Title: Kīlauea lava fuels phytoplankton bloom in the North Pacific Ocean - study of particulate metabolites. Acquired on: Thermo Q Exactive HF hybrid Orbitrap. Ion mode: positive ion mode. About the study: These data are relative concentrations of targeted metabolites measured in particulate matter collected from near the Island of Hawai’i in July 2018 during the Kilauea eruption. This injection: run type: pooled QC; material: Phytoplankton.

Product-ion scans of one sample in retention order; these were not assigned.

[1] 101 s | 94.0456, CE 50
mz,intensity
62.0245,4
71.0297,100
80.0350,26

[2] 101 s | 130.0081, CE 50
mz,intensity
55.9352,16
78.9976,14
88.9531,10
97.0081,100
120.0238,18

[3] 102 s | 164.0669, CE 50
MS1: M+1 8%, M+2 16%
mz,intensity
55.9352,5
79.0549,4
82.0144,17
84.9603,3
100.0248,100
105.0339,10
116.9663,3
118.0352,45
118.9677,4
121.9853,4
139.9958,4

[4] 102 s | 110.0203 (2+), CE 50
mz,intensity
67.0549,8
68.9828,20
81.0705,8
82.0144,13
86.9932,52
87.0045,20
100.0248,66
105.0036,100
113.9639,4
118.0351,26
123.0140,21
128.0194,11

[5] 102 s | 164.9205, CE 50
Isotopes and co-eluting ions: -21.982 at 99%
mz,intensity
55.9351,4
82.0144,12
90.9481,3
91.0548,4
100.0248,100
101.0254,11
118.0352,54
118.0654,3
118.9677,5
119.0357,3
119.0858,5
164.9204,12

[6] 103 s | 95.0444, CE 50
mz,intensity
53.0394,5
62.0245,4
67.0549,7
71.0297,100
72.0285,12
80.0350,24
81.0339,4

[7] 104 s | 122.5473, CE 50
mz,intensity
80.0501,5
82.0144,19
94.0657,12
97.0081,4
100.0248,100
118.0352,48

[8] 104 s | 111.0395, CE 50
mz,intensity
55.0550,4
68.9828,22
82.0144,11
83.0497,3
86.9933,54
87.0046,24
87.9941,8
88.0048,20
97.0099,15
100.0248,54
101.0255,6
105.0036,100
106.0043,11

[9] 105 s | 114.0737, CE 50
mz,intensity
71.9409,3
72.9378,100
73.0475,5
90.9482,43
91.0579,15
108.9586,6

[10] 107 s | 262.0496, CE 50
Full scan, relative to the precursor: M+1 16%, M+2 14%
mz,intensity
74.9316,4
84.9603,29
102.9707,7
170.0663,4
216.0175,61
219.7592,21
234.0280,100
239.0336,9
257.0439,4

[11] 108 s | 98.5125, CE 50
mz,intensity
56.9655,100
87.0046,29
96.0098,4

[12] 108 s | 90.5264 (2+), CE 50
mz,intensity
56.9655,100
58.5053,6
67.5106,31
76.5158,23
79.0185,29
87.0046,21
88.0237,21
96.0098,4
113.9640,13
131.9743,8

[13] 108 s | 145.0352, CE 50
mz,intensity
62.9298,37
84.9603,8
97.0080,9
103.9560,5
121.9663,100
122.0194,65

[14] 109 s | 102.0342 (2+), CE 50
mz,intensity
55.0549,19
56.9655,65
57.0706,7
59.0499,8
60.9584,32
67.5106,19
70.0133,8
74.0607,22
76.5158,14
78.9976,18
79.0185,65
88.0237,49
97.0081,100
120.0238,15

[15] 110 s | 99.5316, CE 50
mz,intensity
56.9656,11
57.0455,12
71.0498,5
72.9377,4
77.9994,8
81.0705,3
87.0046,100
88.0048,24
96.0098,15
97.0100,24

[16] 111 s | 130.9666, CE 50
mz,intensity
57.0706,9
71.9300,22
72.9378,7
74.0970,8
78.9976,15
88.9531,8
89.9404,18
97.0081,100
107.9508,18
120.0238,18
125.9612,23
130.9668,5

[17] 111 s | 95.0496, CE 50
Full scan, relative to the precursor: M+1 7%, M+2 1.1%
mz,intensity
53.0393,3
67.0550,5
71.0298,69
72.0286,10
80.0350,22
81.0338,3
95.0496,100

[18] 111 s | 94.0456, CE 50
mz,intensity
62.0245,5
71.0298,100
80.0350,25

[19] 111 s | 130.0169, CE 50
mz,intensity
55.9352,12
57.0707,5
74.0972,5
78.9977,15
88.9532,9
97.0081,100
120.0239,21

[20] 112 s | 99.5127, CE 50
mz,intensity
56.9655,11
57.0455,12
58.0659,3
71.0499,5
72.9378,4
77.9994,7
87.0046,100
88.0048,25
90.9483,3
96.0098,14
97.0100,20

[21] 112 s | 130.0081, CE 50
mz,intensity
55.9351,12
57.0706,3
74.0972,4
78.9976,17
88.9531,8
97.0081,100
120.0238,20
125.0027,3

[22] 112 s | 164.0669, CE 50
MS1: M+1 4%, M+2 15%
mz,intensity
55.9352,4
79.0547,4
82.0144,15
84.9602,5
90.9482,4
100.0248,100
105.0339,12
107.0858,6
116.9664,6
117.0699,3
118.0352,49
118.9674,4
139.9958,5
145.0649,5

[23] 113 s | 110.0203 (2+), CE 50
mz,intensity
67.0549,10
68.9828,23
81.0704,7
82.0144,14
86.9933,51
87.0046,28
100.0248,62
105.0037,100
113.9641,5
118.0352,28
123.0140,20
128.0195,13
131.9744,4
220.2509,5

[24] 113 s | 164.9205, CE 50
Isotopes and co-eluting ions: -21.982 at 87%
mz,intensity
55.9352,4
82.0143,18
90.9483,4
91.0548,4
100.0248,100
101.0254,12
118.0352,52
118.9676,7
119.0860,5
137.0961,4
164.9205,9

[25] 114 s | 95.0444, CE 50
mz,intensity
53.0394,4
62.0245,5
67.0550,8
71.0298,100
72.0285,15
80.0350,24
81.0338,4

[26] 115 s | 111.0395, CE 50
mz,intensity
55.0549,5
68.9828,22
82.0144,13
83.0496,4
86.9933,52
87.0046,22
87.9940,8
88.0048,20
96.0096,4
97.0100,17
100.0248,54
101.0253,6
105.0037,100
106.0044,12

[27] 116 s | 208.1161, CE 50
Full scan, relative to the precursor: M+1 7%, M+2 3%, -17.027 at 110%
mz,intensity
84.9602,5
119.0717,24
134.0934,6
147.0663,100
147.0996,20
149.0594,5
149.9405,3
162.1105,10
173.0786,5
174.9853,3
184.9694,4
191.0894,20

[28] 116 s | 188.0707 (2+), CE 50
mz,intensity
55.9351,6
57.0706,4
90.9482,3
117.0701,3
118.0653,43
142.0649,4
143.0729,5
144.0808,23
146.0600,100
170.0600,11
188.0706,8
231.9949,8
250.0055,10

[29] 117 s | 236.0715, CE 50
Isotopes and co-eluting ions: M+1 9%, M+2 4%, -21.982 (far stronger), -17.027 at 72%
mz,intensity
53.9008,10
57.0707,52
69.0027,11
84.9603,100
102.9708,13
113.9121,10
113.9640,55
128.0815,13
131.9745,35
151.1504,11
179.1068,31
192.9781,15
220.0052,91
230.9497,11

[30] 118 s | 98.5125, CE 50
mz,intensity
56.9655,100
87.0046,29
96.0098,5

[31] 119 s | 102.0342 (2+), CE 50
mz,intensity
55.0550,14
56.9655,62
59.0499,8
60.9584,26
60.9873,9
67.5105,22
70.0132,6
74.0607,14
76.5157,16
78.9977,21
79.0184,66
88.0236,53
97.0080,100
120.0239,17

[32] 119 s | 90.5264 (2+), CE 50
mz,intensity
56.9655,100
58.5053,9
67.5106,35
70.0132,4
76.5158,20
79.0185,29
87.0046,19
88.0237,23
113.9640,14
131.9743,8

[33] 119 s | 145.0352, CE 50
mz,intensity
62.9298,37
84.9604,6
97.0080,8
103.9560,4
121.9663,100
122.0194,58

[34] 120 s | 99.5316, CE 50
mz,intensity
56.9655,12
57.0455,11
71.0498,4
72.9378,4
77.9993,8
87.0046,100
88.0048,23
96.0098,12
97.0100,21

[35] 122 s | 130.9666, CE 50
mz,intensity
71.9300,25
72.9378,7
78.9977,14
88.9532,8
89.9404,18
97.0081,100
107.9508,20
120.0238,20
125.9611,26
130.9665,7

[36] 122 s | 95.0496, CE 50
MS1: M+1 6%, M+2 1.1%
mz,intensity
53.0394,3
67.0549,6
71.0298,58
72.0285,9
77.0392,2
80.0350,19
81.0338,3
95.0496,100

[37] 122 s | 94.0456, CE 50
mz,intensity
62.0245,4
71.0298,100
80.0350,29

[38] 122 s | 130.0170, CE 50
mz,intensity
55.9352,10
78.9977,14
88.9531,8
97.0081,100
120.0238,18

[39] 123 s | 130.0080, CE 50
mz,intensity
55.9352,14
78.9976,15
88.9532,9
97.0081,100
120.0238,19

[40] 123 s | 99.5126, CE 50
mz,intensity
56.9655,10
57.0455,10
71.0498,5
72.9378,4
77.9994,9
81.0705,3
87.0046,100
88.0047,24
96.0098,16
97.0100,16

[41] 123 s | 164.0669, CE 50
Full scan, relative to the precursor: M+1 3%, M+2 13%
mz,intensity
55.9352,3
82.0143,14
84.9603,5
100.0248,100
105.0340,8
107.0860,4
116.9666,4
118.0352,46
118.9676,4

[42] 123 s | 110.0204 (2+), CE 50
mz,intensity
67.0549,11
68.9828,25
81.0705,10
82.0144,15
86.9933,50
87.0046,45
96.0097,7
100.0248,74
105.0037,100
113.9639,10
118.0352,29
123.0141,21
128.0194,10
220.2484,9

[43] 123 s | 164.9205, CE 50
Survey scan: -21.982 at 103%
mz,intensity
55.9351,6
82.0144,16
90.9481,5
91.0547,4
95.0496,4
100.0248,100
101.0255,11
105.0702,4
107.0606,4
118.0352,43
118.9676,6
119.0359,4
119.0857,5
164.9205,8

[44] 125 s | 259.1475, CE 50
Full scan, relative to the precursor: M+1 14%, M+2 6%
mz,intensity
65.9696,19
74.9316,24
80.9485,35
84.9602,100
87.9325,23
101.1318,20
102.9705,26
136.8998,20
236.0271,27

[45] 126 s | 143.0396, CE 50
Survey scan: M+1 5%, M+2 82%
mz,intensity
56.9430,71
60.9513,14
72.9378,86
74.9535,9
90.9482,43
95.0497,8
97.0082,30
108.9588,9
113.9640,100
118.9676,20
119.9880,21
120.0239,64
131.9745,52
137.9984,29

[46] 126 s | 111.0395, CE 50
mz,intensity
55.0549,4
68.9829,18
69.9837,4
82.0145,12
86.9933,45
87.0046,33
87.9940,7
88.0048,19
97.0100,13
100.0248,51
101.0254,7
105.0037,100
106.0044,13

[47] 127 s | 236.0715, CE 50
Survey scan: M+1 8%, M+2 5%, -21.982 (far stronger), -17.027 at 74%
mz,intensity
57.0707,55
60.9015,13
72.9377,14
84.9603,100
113.9640,71
131.9744,34
140.0781,12
164.9163,13
179.1069,41
183.0495,14
192.9780,23
194.9738,14
229.7356,12

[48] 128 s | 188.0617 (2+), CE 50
mz,intensity
55.9351,89
57.0706,34
72.9378,12
90.9482,41
105.9353,21
118.9677,13
123.9457,23
128.9510,18
135.9453,16
136.9534,17
146.9614,14
221.1943,24
231.9949,81
250.0055,100

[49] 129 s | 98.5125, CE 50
mz,intensity
56.9655,100
87.0046,29
96.0098,5

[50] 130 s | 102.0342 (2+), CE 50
mz,intensity
55.0550,17
56.9655,71
58.0659,7
59.0499,7
60.9584,21
67.5105,21
70.0132,7
74.0607,16
76.5158,16
78.9976,18
79.0185,70
88.0237,58
97.0080,100
120.0238,20

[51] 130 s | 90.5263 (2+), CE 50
mz,intensity
56.9655,100
58.5053,7
67.5106,35
70.0133,4
72.9378,3
76.5158,19
79.0185,31
87.0046,18
88.0237,18
96.0098,3
113.9640,13
131.9743,6

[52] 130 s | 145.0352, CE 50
mz,intensity
62.9298,37
84.9602,7
97.0080,9
103.9560,4
121.9663,100
122.0194,56

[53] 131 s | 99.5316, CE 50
mz,intensity
56.9655,11
57.0455,9
71.0498,5
72.9377,4
77.9993,9
87.0046,100
88.0047,26
90.9483,3
96.0098,17
97.0100,17

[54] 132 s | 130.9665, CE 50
mz,intensity
71.9300,23
72.9378,6
78.9977,15
88.9532,7
89.9404,19
97.0081,100
107.9508,21
120.0238,17
125.9612,23
130.9667,7

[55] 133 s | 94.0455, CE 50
mz,intensity
62.0246,4
71.0297,100
80.0350,26

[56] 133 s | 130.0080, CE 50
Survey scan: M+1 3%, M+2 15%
mz,intensity
55.9351,12
78.9976,17
88.9085,3
88.9531,8
97.0080,100
120.0238,19

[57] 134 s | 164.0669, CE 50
mz,intensity
55.9352,3
82.0143,15
90.9480,4
95.0497,4
100.0247,100
105.0338,13
107.0493,4
116.9665,5
118.0351,48
118.9674,5
119.9757,3
122.0194,4
139.9817,4

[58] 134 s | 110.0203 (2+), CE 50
mz,intensity
67.0549,12
68.9828,23
81.0704,8
82.0143,16
86.9932,55
87.0045,42
100.0247,74
105.0036,100
113.9639,11
118.0351,28
123.0140,21
128.0192,12
131.9743,7
220.2473,11

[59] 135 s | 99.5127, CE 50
mz,intensity
56.9655,9
57.0455,9
71.0498,5
72.9378,3
77.9994,8
81.0705,3
87.0046,100
88.0048,20
90.9481,3
96.0098,16
97.0100,17

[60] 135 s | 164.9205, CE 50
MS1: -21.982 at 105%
mz,intensity
55.9351,7
72.9377,4
82.0143,17
90.9483,5
91.0548,3
100.0247,100
101.0255,10
118.0351,47
118.9678,5
119.0359,5
119.0858,7
119.9754,3
137.0597,3
164.9200,12

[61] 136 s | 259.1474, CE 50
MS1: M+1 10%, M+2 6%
mz,intensity
82.9457,15
84.9603,100
124.9141,19
207.8042,19
222.2412,93
242.7889,19

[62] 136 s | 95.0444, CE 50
mz,intensity
53.0394,6
62.0245,5
67.0549,10
71.0298,100
72.0285,14
80.0350,25
81.0338,4

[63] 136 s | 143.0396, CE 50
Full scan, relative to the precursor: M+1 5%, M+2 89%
mz,intensity
55.9351,7
56.9430,74
60.9514,11
72.9378,91
74.9533,6
78.9976,7
90.9482,36
97.0080,25
113.9639,100
118.9676,23
119.9880,17
120.0238,61
131.9743,55
137.9981,22

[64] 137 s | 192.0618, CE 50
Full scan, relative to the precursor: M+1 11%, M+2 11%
mz,intensity
80.9484,27
90.9038,23
105.0702,26
105.9633,55
109.9035,100
113.9637,26
119.0493,30
127.9136,47
128.0191,44
131.9744,25
133.0650,53
145.9241,69
149.9404,47
168.9398,34

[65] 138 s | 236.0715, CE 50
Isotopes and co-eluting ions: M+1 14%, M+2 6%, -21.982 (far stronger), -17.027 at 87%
mz,intensity
57.0707,40
72.9379,16
84.9603,61
90.9273,10
102.9706,18
105.0038,9
113.9638,55
128.9735,10
131.9744,34
164.9173,10
179.1067,30
192.9782,19
219.0408,100

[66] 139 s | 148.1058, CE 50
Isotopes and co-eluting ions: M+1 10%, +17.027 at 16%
mz,intensity
64.9279,3
118.0734,1
120.0889,5
121.0952,7
123.9645,5
124.0151,2
146.0916,2
148.1058,100

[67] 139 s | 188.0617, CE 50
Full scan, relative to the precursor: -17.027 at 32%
mz,intensity
55.9351,100
56.9655,14
57.0707,40
72.9378,14
90.9482,62
105.9353,19
113.9640,19
118.9429,17
118.9677,21
123.9455,15
128.9509,23
135.9453,16
136.9533,23
153.9560,16

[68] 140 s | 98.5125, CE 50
mz,intensity
56.9655,100
87.0046,27
96.0098,5

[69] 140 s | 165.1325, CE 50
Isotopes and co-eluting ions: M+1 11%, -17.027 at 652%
mz,intensity
82.0144,3
100.0248,20
118.0351,9
147.0996,4
148.1059,100

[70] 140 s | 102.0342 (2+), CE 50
mz,intensity
55.0550,15
56.9655,64
60.9584,22
60.9872,8
67.5106,25
70.0132,8
74.0607,12
76.5158,21
78.9976,20
79.0185,63
85.0288,7
88.0237,53
97.0080,100
120.0238,18

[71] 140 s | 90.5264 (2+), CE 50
mz,intensity
56.9655,100
58.5053,6
67.5106,36
70.0133,4
76.5158,21
79.0185,28
87.0046,16
88.0237,20
113.9640,14
131.9743,7

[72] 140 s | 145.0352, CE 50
mz,intensity
62.9298,36
84.9602,6
97.0081,9
103.9560,4
121.9664,100
122.0194,54

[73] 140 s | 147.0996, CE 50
mz,intensity
64.9280,5
91.0547,1
117.0670,1
118.0732,1
119.0699,1
119.0827,3
120.0889,6
123.9645,11
124.0151,3
145.0847,2
147.0992,100

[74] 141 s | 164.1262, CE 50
mz,intensity
80.9456,4
82.0144,11
90.9482,3
100.0247,71
105.0338,8
116.9665,4
118.0351,32
118.9675,4
132.0777,7
139.9870,4
139.9957,4
145.0649,4
146.0927,5
147.0995,100

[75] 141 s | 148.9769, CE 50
mz,intensity
118.0733,13
120.0889,67
121.0953,100
122.0983,8
146.0918,28
147.0773,9
147.0981,67

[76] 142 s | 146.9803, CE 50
mz,intensity
64.9280,24
117.0670,14
118.0732,17
119.0701,9
119.0827,48
120.0889,100
123.9645,56
124.0151,12
145.0848,30

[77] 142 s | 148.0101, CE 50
mz,intensity
118.0733,12
120.0889,78
121.0952,100
146.0918,35

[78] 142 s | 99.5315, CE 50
mz,intensity
56.9655,10
57.0455,7
71.0498,5
72.9377,5
77.9993,8
87.0045,100
88.0047,23
96.0097,16
97.0100,15

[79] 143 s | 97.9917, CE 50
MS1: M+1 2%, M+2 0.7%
mz,intensity
56.9655,100

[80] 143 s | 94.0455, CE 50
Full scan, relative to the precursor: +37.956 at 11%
mz,intensity
62.0245,4
71.0297,100
80.0350,29

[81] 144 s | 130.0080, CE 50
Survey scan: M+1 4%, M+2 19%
mz,intensity
55.9351,12
78.9976,14
88.9530,8
97.0080,100
120.0238,20

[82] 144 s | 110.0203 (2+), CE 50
mz,intensity
67.0549,13
68.9829,25
81.0705,10
82.0144,16
86.9932,53
87.0046,43
96.0096,6
100.0248,68
105.0036,100
113.9638,7
118.0351,31
123.0141,24
128.0194,12
131.9742,7

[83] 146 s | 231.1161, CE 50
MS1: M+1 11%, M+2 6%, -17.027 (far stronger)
mz,intensity
74.9315,20
84.9602,100
95.0496,32
95.0573,14
100.9439,16
102.9706,16
141.0004,21
142.9962,21
199.8466,16

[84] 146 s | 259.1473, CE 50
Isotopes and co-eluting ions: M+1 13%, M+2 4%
mz,intensity
60.9512,18
80.9485,35
84.9603,100
101.9423,19
102.9707,25
128.0072,18
153.8723,18
248.3096,24

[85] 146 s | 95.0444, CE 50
mz,intensity
53.0393,7
62.0245,4
67.0549,9
71.0297,100
72.0285,12
77.0392,4
80.0349,26
81.0338,4

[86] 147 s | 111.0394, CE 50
mz,intensity
55.0550,6
68.9828,24
82.0144,11
83.0498,5
86.9933,51
87.0046,38
87.9941,8
88.0048,26
96.0098,7
97.0100,21
100.0248,59
101.0255,8
105.0036,100
106.0044,10

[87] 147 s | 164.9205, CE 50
mz,intensity
55.9351,5
82.0143,11
91.0547,4
100.0248,72
101.0254,9
118.0352,33
118.9675,4
119.0356,4
119.0858,6
135.9452,3
147.0996,10
148.1059,100
164.9205,6

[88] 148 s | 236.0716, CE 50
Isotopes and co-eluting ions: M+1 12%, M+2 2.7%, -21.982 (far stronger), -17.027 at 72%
mz,intensity
57.0707,63
65.9705,10
84.9603,100
94.8580,11
102.9705,15
105.0035,12
113.9639,33
131.9742,32
179.1066,38
192.9777,15
200.9305,10

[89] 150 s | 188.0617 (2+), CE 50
mz,intensity
55.9352,47
57.0707,34
90.9482,24
105.9351,16
113.9640,13
123.9455,13
128.9508,10
135.9456,12
136.9531,10
146.9612,14
181.9506,9
221.5532,10
231.9950,85
250.0055,100

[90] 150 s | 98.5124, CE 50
mz,intensity
56.9655,100
87.0046,26
96.0098,5

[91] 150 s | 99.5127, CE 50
mz,intensity
56.9656,10
57.0455,8
71.0498,5
72.9378,4
77.9994,7
87.0046,100
88.0048,18
90.9483,4
96.0098,16
97.0100,14
